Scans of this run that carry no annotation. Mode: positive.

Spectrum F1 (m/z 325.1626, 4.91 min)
81.0688,73
95.0826,81
123.1103,71
131.0665,73
145.1023,64
203.1427,68
265.1441,95
323.1837,245
323.2299,132
325.1640,1000

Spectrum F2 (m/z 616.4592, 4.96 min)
117.0895,632
243.9401,690
245.9401,1000
246.9216,732
247.9322,739
274.9330,571
287.9464,961
393.9696,655
558.0190,629
616.4679,865

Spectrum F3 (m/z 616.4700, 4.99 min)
212.9145,671
243.9407,498
245.9399,1000
246.9223,626
269.9385,671
287.9487,944
331.9501,691
393.9684,522
475.9952,791
540.0098,924

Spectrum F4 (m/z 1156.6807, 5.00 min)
184.1672,275
212.1671,356
338.2065,184
488.2694,363
556.3421,405
601.3508,240
752.4528,298
859.4985,197
945.5283,369
1156.6753,1000

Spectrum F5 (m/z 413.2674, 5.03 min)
117.0672,34
133.0883,33
285.2190,40
295.1741,47
317.2170,35
351.1805,80
356.1894,38
397.1388,34
411.2005,88
413.2685,1000

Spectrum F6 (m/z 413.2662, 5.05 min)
131.0796,50
163.1427,49
240.9811,49
286.1938,44
303.2189,46
355.1114,44
387.1606,72
411.2009,236
411.2405,102
413.2699,1000

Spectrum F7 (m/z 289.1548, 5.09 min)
84.0810,114
88.0797,89
100.0775,102
102.0536,166
116.0714,680
121.1030,102
122.0793,92
153.1262,114
242.2492,403
289.1525,1000

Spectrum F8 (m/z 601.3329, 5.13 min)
117.0952,120
149.0151,56
173.0922,76
255.1766,58
289.1548,1000
290.1655,233
318.1743,81
483.2338,58
504.7415,56
599.3407,70

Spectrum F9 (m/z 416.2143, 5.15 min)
119.0857,1000
120.0904,53
135.0803,199
416.2182,63

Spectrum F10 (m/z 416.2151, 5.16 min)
119.0859,1000
120.0888,107
135.0818,176
416.2167,34

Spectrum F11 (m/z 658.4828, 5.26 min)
117.0910,1000
175.1309,461
176.1395,107
177.1414,132
233.1770,522
291.2260,232
331.6623,100
349.2594,263
596.2851,112
655.3289,127

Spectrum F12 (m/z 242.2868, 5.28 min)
85.0985,62
99.1199,40
121.0965,40
137.0641,66
143.0368,38
181.1602,42
202.2164,59
223.1591,38
227.1986,191
242.2869,1000

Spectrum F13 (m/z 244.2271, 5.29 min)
86.1048,85
99.0798,36
123.1216,45
183.1751,78
184.1797,32
200.1118,29
200.2430,56
226.2190,42
227.2004,176
244.2287,1000

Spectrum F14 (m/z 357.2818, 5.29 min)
81.0738,223
135.1150,446
175.1442,209
201.1688,194
207.1340,180
216.1624,173
260.2190,180
287.0099,230
355.2442,288
357.2798,1000

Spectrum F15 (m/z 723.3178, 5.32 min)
129.0646,171
387.1498,255
405.1659,393
415.2903,188
544.2913,168
663.3017,443
664.3051,393
665.3169,319
704.3146,181
723.3156,1000

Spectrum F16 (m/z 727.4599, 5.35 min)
337.1574,36
358.2831,51
413.2675,101
415.2827,1000
416.2845,242
433.2921,228
434.3020,71
665.3090,64
724.3270,105
725.3340,94

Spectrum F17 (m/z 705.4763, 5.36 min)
225.1656,68
247.1684,50
337.2543,55
339.2730,63
355.2648,210
356.2716,61
357.2794,1000
358.2818,159
359.2859,83
373.2740,158

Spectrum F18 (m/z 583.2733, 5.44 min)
201.1630,142
279.2364,93
401.2359,89
463.2260,275
521.2710,234
522.2721,129
523.2477,196
524.2570,102
581.2949,768
583.2761,1000

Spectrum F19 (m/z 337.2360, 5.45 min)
171.0151,67
185.1003,58
209.0977,37
210.1555,39
215.0479,60
247.1409,47
277.1392,56
278.1287,37
335.1584,77
337.2336,1000

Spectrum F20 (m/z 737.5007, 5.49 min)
146.0943,45
155.0859,71
215.1053,61
297.1853,75
331.2126,51
675.3345,58
726.4509,46
735.3146,47
735.4208,46
737.5073,1000

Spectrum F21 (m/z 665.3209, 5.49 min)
149.0807,116
295.1841,85
336.1708,99
345.2164,107
357.1392,190
545.2675,107
605.2874,295
606.3038,176
607.3111,146
665.3167,1000

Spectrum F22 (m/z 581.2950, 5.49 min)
201.1649,423
261.1860,237
403.2094,244
461.2567,337
463.2289,306
501.2567,210
521.2758,433
522.2769,206
523.2557,474
581.2877,1000

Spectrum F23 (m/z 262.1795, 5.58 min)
134.1074,70
173.0762,87
185.1492,67
189.1077,62
198.0927,62
229.1486,231
230.1459,119
244.1682,388
245.1708,249
262.1773,1000

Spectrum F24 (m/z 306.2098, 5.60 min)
98.9854,43
132.0919,48
133.9636,48
193.0830,61
214.1248,84
229.1437,141
244.1706,1000
245.1693,157
265.1397,55
304.2886,73

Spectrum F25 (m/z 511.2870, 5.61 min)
193.0168,52
313.2241,51
331.2292,51
339.2850,71
340.2878,54
340.9146,69
449.2267,51
509.2334,107
509.2558,97
511.2876,1000

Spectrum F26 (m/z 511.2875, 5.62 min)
109.1023,92
111.1258,105
171.1009,71
177.1137,116
223.2722,82
276.1591,78
339.2914,193
509.2560,237
509.2986,122
511.2892,1000

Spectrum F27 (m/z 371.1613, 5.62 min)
130.0574,69
134.0209,84
177.0253,72
184.1636,65
255.1085,75
328.1898,87
346.2115,125
350.1510,97
353.1038,69
371.1620,1000

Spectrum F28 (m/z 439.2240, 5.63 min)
259.1614,50
319.1862,76
338.1990,58
377.2329,111
378.2303,120
379.2100,280
423.3300,53
437.2109,126
437.2528,717
439.2301,1000

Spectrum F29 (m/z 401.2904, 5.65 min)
89.0627,71
133.0871,69
145.9637,58
169.1172,53
181.0400,58
255.2273,64
281.2192,111
303.1139,56
357.0009,113
401.2891,1000

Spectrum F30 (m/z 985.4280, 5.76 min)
173.1379,101
181.1031,73
363.2290,91
529.3372,103
625.2845,173
865.3693,96
925.4019,178
981.4405,126
983.4401,155
985.4260,1000

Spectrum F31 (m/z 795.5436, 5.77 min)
195.1243,30
291.9771,28
299.7394,25
333.1177,23
434.1962,25
567.4227,24
735.3697,27
791.5884,23
793.3656,25
795.5460,1000

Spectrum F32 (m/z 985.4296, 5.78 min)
247.1393,98
303.2102,119
644.0132,113
923.4164,122
924.4417,103
925.4078,244
926.4109,185
981.4685,94
983.4316,173
985.4313,1000

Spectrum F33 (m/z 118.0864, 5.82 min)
76.9338,84
118.0870,1000

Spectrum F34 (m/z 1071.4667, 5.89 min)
181.1064,149
207.1187,128
251.1795,169
351.1975,106
771.3604,126
891.4672,106
1011.4534,207
1013.4580,118
1069.4874,486
1071.4625,1000

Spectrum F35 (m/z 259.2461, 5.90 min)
212.2361,102
230.2476,1000
231.2492,104
240.2333,334
241.2346,65
259.2456,344

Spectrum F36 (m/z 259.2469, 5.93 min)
212.2391,105
230.2478,1000
231.2513,89
240.1998,43
240.2327,386
241.2339,57
259.2475,256

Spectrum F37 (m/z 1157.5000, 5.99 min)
207.1191,85
272.2046,87
281.1764,78
615.4068,96
1097.4740,158
1098.5023,147
1102.9750,96
1127.7532,89
1155.5095,274
1157.5063,1000

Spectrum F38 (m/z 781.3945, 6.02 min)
481.2919,136
543.2975,125
601.3376,129
663.3389,131
721.3735,304
722.3960,195
723.3625,291
779.3774,213
779.4410,240
781.4025,1000

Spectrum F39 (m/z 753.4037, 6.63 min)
325.2768,118
513.3224,179
573.3491,156
633.3542,156
691.4000,148
694.3766,139
749.4265,151
751.4149,326
751.5094,579
753.4031,1000

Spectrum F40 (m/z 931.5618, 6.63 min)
205.1061,54
774.7178,50
927.6221,187
928.4451,57
928.5099,66
928.6013,97
929.4870,61
929.5342,75
929.6270,42
931.5610,1000

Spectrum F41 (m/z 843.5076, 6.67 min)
600.3655,39
779.4191,52
780.4171,32
839.4492,139
839.5629,205
840.4556,173
840.5666,125
841.4415,84
841.5677,68
843.5067,1000

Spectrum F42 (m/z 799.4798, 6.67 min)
149.0945,27
271.1555,33
595.8209,28
713.3711,56
728.1155,27
795.5375,184
796.4677,54
796.5504,178
797.5474,33
799.4821,1000

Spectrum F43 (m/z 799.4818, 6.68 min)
89.0608,29
133.0838,27
247.2045,46
741.4191,24
795.5413,166
796.4520,23
796.5490,109
797.4543,32
797.5438,47
799.4848,1000

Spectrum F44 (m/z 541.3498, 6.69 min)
87.0427,70
89.0599,87
133.0872,258
177.1126,96
188.1030,79
221.1398,81
333.1825,60
530.3664,101
539.3760,80
541.3451,1000

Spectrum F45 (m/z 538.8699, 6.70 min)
89.0596,1000
133.0871,989
142.0281,342
166.0896,722
188.1025,337
232.1290,412
301.2169,455
439.7577,315
530.3494,668
538.8709,588

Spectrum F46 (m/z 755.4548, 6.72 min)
513.3142,47
633.3665,72
693.4048,88
694.3852,44
751.5176,123
752.4313,80
752.5190,103
753.4025,505
753.5286,83
755.4590,1000

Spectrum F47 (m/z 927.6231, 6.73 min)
565.3643,31
685.3979,34
865.4467,36
866.4578,31
923.5058,72
923.6689,56
924.5059,92
924.6938,36
925.4749,228
927.6229,1000

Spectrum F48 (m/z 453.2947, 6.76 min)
89.0608,65
133.0853,79
177.1129,64
199.1256,35
254.1461,32
333.1925,28
351.1984,37
442.3111,42
443.3045,33
453.2953,1000

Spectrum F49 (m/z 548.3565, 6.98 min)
89.0615,200
133.0869,104
166.0862,42
177.1130,108
439.2560,55
537.3586,100
537.8567,67
545.8782,60
546.3771,64
548.3539,1000

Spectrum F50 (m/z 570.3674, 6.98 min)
89.0583,224
177.1110,84
276.1649,110
283.1690,68
461.2647,78
542.2848,74
559.8784,97
567.8898,163
568.3866,64
570.3684,1000

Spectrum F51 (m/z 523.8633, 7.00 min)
89.0580,709
133.0851,1000
177.1107,474
210.1147,322
254.1429,405
276.1516,280
285.2760,294
463.3042,311
515.8492,322
523.8650,391

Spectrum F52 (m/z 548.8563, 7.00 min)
80.0560,130
89.0606,237
166.0886,93
177.1105,146
429.2927,91
537.3649,136
537.8629,111
545.3624,168
546.3683,172
548.8589,1000

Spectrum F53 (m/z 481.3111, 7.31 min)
89.0602,122
133.0879,260
133.9458,38
166.0918,45
177.1160,107
278.8997,43
283.2617,576
284.2663,124
479.3306,36
481.3067,1000

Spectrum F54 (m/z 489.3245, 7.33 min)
89.0607,198
133.0869,241
155.0970,83
177.1140,131
283.1674,58
283.2657,326
373.2111,105
478.3361,66
487.3456,81
489.3226,1000

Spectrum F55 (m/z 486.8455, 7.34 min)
89.0610,1000
117.0939,481
133.0872,993
177.1089,637
188.1033,755
210.1173,452
276.1576,629
373.2096,526
478.3360,933
485.3130,430

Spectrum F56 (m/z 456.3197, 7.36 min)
87.0438,1000
89.0596,727
133.0816,896
144.0779,883
166.0905,675
177.1123,624
283.2638,584
333.1914,597
351.2097,753
377.2214,610

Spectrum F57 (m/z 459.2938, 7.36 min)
89.0628,88
133.0877,436
175.1034,96
177.1102,118
188.1032,148
210.1118,101
283.2646,556
453.8473,93
457.3494,485
459.2909,1000

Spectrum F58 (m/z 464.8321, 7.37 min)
89.0593,934
115.0798,447
117.0941,724
133.0854,1000
144.0792,474
199.1285,553
232.1313,842
283.2601,684
351.2175,750
461.2873,460

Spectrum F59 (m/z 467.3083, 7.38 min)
81.0713,97
107.0725,74
133.0853,167
145.0831,88
177.1095,156
183.1818,77
235.7930,83
254.1462,81
456.2180,74
467.3087,1000

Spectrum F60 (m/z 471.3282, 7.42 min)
98.1047,33
99.0471,33
137.1351,37
187.0965,43
210.1186,44
309.1862,33
316.2212,36
419.1006,51
469.3074,35
471.3303,1000

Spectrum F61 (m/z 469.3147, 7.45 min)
117.0919,67
132.8784,91
136.0964,79
309.2806,119
316.2210,57
371.2159,52
405.8748,109
419.2306,57
425.3071,54
469.3180,1000

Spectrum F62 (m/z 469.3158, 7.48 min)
89.0645,50
113.1333,40
137.0587,44
178.1718,41
205.1851,41
221.2377,46
278.2123,46
283.2589,50
367.6886,48
469.3129,1000

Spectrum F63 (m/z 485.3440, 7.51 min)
99.0829,39
109.1037,36
122.1038,38
149.1276,33
151.1484,42
177.1080,45
297.2742,30
471.3063,32
477.3502,44
485.3456,1000

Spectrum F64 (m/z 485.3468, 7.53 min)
115.0726,55
136.1239,72
149.1334,78
255.2301,81
336.3296,112
341.2020,63
366.0178,92
428.2605,84
471.4458,66
485.3463,1000

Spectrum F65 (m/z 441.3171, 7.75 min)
97.1003,60
123.1178,31
129.0532,34
146.9730,29
149.1343,60
153.0921,34
225.0455,31
256.9910,31
384.3128,29
441.3210,1000

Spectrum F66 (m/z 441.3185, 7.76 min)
87.0414,55
111.1203,45
123.0489,45
129.0947,42
165.1803,58
245.1087,42
321.3148,48
423.1666,44
439.3336,78
441.3177,1000

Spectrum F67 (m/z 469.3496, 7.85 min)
235.2423,39
240.1543,31
289.2908,73
311.2963,30
320.1241,36
398.7578,27
456.9183,35
460.1057,59
466.5587,31
469.3472,1000

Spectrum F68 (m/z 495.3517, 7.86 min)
89.0596,109
91.0775,42
98.9839,44
133.0853,319
177.1100,161
199.1281,86
267.2696,93
311.2952,1000
312.3002,217
313.2982,46

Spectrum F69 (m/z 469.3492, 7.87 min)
95.0858,71
133.0754,94
133.0883,116
174.1451,73
303.1775,91
311.2953,124
353.2114,73
466.3297,124
467.3151,114
469.3515,1000

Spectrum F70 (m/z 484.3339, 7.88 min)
81.0317,59
89.0596,85
95.0872,55
133.0846,75
173.1555,86
177.1143,76
267.2689,50
311.2946,1000
312.2914,89
313.3026,57

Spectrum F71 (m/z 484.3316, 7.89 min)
133.0864,57
144.0767,122
166.0900,109
203.1645,54
210.1187,104
214.1577,80
259.2333,51
267.2664,151
311.2953,1000
312.2947,184

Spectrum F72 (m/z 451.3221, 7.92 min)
89.0604,181
98.9855,234
125.1270,85
177.1136,96
183.1774,215
199.1245,88
262.1319,88
265.1739,85
311.2956,1000
312.3003,229

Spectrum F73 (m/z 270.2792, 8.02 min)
149.1314,86
270.2800,1000

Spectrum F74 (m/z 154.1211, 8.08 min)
153.1393,261
154.1241,1000

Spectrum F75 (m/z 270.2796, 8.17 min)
84.0779,43
270.2797,1000

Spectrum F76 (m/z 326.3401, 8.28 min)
139.1429,61
174.9940,68
181.1441,68
187.2078,70
200.0889,84
216.1776,66
251.9167,80
284.2879,134
324.3195,103
326.3444,1000

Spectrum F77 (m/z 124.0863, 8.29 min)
83.0593,123
124.0869,1000

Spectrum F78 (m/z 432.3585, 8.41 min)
98.9848,1000
131.0862,44
151.0743,67
165.0862,45
189.0912,45
190.8770,66
191.1104,355
229.0013,51
247.2507,66
358.1766,45

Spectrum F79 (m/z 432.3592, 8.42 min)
98.9844,1000
116.9951,75
193.0903,56
194.9962,90
198.0123,126
213.0029,43
214.9875,116
261.2001,60
283.2441,65
430.2921,107

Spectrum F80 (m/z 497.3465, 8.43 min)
83.0866,128
98.9847,126
116.9850,63
151.1485,90
239.1145,73
477.3698,77
494.5689,111
495.3845,70
495.5706,165
497.3433,1000

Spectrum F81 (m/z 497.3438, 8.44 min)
98.1016,99
98.9829,276
118.0573,93
325.0958,90
419.1550,114
457.3451,99
462.2606,96
494.5760,309
495.5679,120
497.3440,1000

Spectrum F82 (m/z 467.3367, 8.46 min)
95.0836,57
99.0604,82
184.1214,59
236.0648,61
245.0997,59
283.1887,65
301.0581,55
372.2283,53
464.3855,92
467.3314,1000

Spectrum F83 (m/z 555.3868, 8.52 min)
133.0872,97
141.1662,91
157.1199,154
201.1439,100
256.2409,97
279.2736,91
496.4038,106
511.3951,142
538.5342,97
555.3860,1000

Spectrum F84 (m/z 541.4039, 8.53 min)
86.1090,366
87.0441,1000
200.1192,317
203.1269,447
281.2996,358
282.2778,594
283.2820,488
300.0587,325
335.2365,325
373.0949,317

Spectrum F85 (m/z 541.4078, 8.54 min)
87.0454,104
117.0903,88
175.1286,113
186.1221,73
203.1272,86
282.2777,82
283.2832,102
311.2961,113
522.4932,91
541.4117,1000

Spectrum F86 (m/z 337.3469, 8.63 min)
81.0715,122
85.0996,81
86.0631,81
86.0960,93
87.1041,83
95.0870,139
109.1056,135
273.3253,88
321.3245,115
337.3463,1000

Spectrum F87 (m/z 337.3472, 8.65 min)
85.0722,735
95.0865,877
110.1052,1000
114.0970,612
125.0959,571
149.1356,836
195.1141,877
221.8862,714
291.2477,632
303.2865,612

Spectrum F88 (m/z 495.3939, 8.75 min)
87.0475,41
98.9846,1000
116.9961,49
157.1259,37
234.9971,54
267.1696,281
353.2351,37
435.3620,292
436.3692,44
457.3412,92

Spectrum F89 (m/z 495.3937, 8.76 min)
87.0450,51
98.9850,1000
116.9969,34
267.1706,178
435.3556,226
436.3664,94
493.3007,32

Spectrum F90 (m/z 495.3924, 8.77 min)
98.9840,1000
239.1779,39
267.1729,330
268.1769,73
435.2657,44
435.3640,225
436.3618,95
437.3614,39
457.3458,55
493.5588,60

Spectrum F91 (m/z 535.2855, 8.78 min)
132.0884,98
184.9334,98
191.8908,98
198.9102,1000
203.1246,103
282.2783,704
325.3065,98
499.2741,142
533.3375,109
533.5466,134

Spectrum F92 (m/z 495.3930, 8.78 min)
85.1022,36
98.9844,1000
116.9946,102
267.1713,127
268.1732,58
435.3554,163
436.3669,49
457.3432,69

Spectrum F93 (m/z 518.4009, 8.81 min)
84.0436,1000
98.9852,450
116.9953,233
135.1207,112
256.1307,109
267.1771,158
435.3583,168
501.1356,96
515.3563,516
516.3527,357

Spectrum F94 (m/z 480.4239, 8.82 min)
87.0433,59
98.9844,1000
100.9882,208
116.9946,103
119.0036,65
140.0106,92
267.1472,52
314.2798,55
436.3593,172
478.1866,52

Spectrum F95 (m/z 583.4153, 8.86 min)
117.0905,138
186.8854,86
201.1468,88
245.0701,90
455.9912,100
558.0165,200
580.2557,93
580.3513,98
581.2505,145
583.4170,1000

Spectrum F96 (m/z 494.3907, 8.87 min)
98.9849,1000
116.9967,77
267.1701,227
435.3560,166
436.3625,61
457.3395,44

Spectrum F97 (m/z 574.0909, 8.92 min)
81.0300,353
87.0468,216
117.0909,1000
175.1313,568
186.1284,151
201.8055,247
233.1728,387
490.0111,171
571.4197,202
572.0273,425

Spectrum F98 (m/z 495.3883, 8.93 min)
89.0613,40
98.9841,1000
100.9852,41
116.9937,125
267.1732,142
384.7010,38
435.3503,225
436.3652,110
457.3342,102
492.5745,39

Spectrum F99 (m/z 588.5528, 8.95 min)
83.0857,176
98.9827,206
117.0867,227
154.1247,219
435.3650,193
513.1574,185
531.2534,232
558.0067,588
586.0450,566
588.5497,1000

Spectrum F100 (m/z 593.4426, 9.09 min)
95.0880,192
117.0906,1000
175.1337,630
215.1429,377
233.1699,219
262.1934,182
310.3119,565
311.3003,260
590.4027,274
591.5248,175

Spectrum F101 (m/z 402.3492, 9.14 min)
136.0521,262
137.0582,359
138.0679,217
149.0947,136
177.0923,300
262.2000,83
367.9610,64
369.1768,79
400.2988,128
402.3473,1000

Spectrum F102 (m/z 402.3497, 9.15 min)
136.0530,80
137.0606,244
138.0689,112
149.0606,46
150.0675,45
177.0913,242
178.0953,25
192.1051,32
276.2044,21
402.3491,1000

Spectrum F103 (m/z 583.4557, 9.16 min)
99.0826,77
117.0923,350
146.1174,108
175.1290,134
204.1504,132
233.1755,127
282.2840,80
558.0197,135
581.4562,72
583.4567,1000

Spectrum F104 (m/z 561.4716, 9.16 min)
117.0905,89
124.0875,215
281.2936,94
282.2811,833
299.3059,164
309.3256,119
310.3106,1000
327.3315,107
367.3570,294
559.3817,538

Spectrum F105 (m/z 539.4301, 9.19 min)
87.0433,123
117.0938,155
281.2952,168
282.2809,1000
283.2868,235
299.3147,187
536.4341,168
537.2475,133
537.5280,411
539.4292,469

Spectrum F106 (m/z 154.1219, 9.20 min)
122.0928,55
122.1123,59
124.0300,36
137.1352,36
154.1228,1000

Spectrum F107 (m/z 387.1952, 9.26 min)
142.1193,60
167.0787,68
280.3168,65
313.1932,49
372.2212,74
385.2259,49
385.2596,308
385.3416,84
387.1982,1000

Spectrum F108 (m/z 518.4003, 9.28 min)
84.0441,1000
98.9841,479
116.9947,79
267.1717,151
311.3148,64
435.3609,84
515.3125,70
515.3500,286
516.3560,183
516.5204,121

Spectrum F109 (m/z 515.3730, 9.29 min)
84.0462,393
98.9851,1000
116.9950,133
133.0847,106
176.9608,121
267.1737,100
435.3598,127
436.3526,169
513.3311,109
513.5082,175

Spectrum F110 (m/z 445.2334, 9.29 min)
99.1143,231
133.0751,275
152.1449,330
203.0888,286
289.2974,209
341.1922,231
399.2354,297
442.6582,231
443.2983,769
443.3285,1000

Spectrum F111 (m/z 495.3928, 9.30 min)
87.0441,48
98.9846,1000
116.9927,88
267.1718,384
268.1740,68
435.2495,48
435.3604,139
436.3658,49
437.3615,52
493.2292,83

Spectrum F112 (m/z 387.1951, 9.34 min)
97.0657,145
109.0625,61
217.1164,95
225.0415,128
342.1946,67
373.3108,95
385.2598,409
385.2932,267
385.3488,214
387.2001,1000

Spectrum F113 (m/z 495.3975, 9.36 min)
80.9762,52
98.9846,1000
100.9888,62
142.0834,45
151.0791,48
247.0490,44
267.1745,200
435.3681,125
436.3743,62
493.2253,70

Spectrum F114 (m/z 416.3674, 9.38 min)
120.0916,99
123.0797,153
135.0827,179
150.0687,220
151.0748,948
152.0766,307
163.0688,134
191.1057,309
205.1232,73
416.3666,1000

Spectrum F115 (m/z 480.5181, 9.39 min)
77.0618,79
97.1014,83
98.9832,548
145.0084,75
156.0701,77
177.1167,83
228.2365,88
256.2636,118
435.3734,83
480.5168,1000

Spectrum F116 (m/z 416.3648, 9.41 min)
122.0743,25
135.0790,24
150.0684,81
151.0759,608
152.0795,69
177.0916,84
178.0948,21
191.1065,141
205.1254,60
416.3649,1000

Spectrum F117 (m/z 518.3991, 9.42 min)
84.0441,1000
85.0490,111
98.9847,721
267.1740,222
269.1720,111
323.3399,106
435.3716,160
515.3542,577
516.3607,377
516.5137,111

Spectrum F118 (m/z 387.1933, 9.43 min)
170.1182,297
197.0970,386
232.0803,257
250.9982,208
255.1571,386
283.1545,436
293.2049,297
342.7721,267
382.7908,257
385.2591,1000

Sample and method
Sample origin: Homo sapiens
MS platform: maXis impact HD
Run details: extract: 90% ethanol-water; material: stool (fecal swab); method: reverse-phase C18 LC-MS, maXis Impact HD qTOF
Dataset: American Gut Phase 1 - Metabolomics
Tags: human, stool, fecal, metabolome
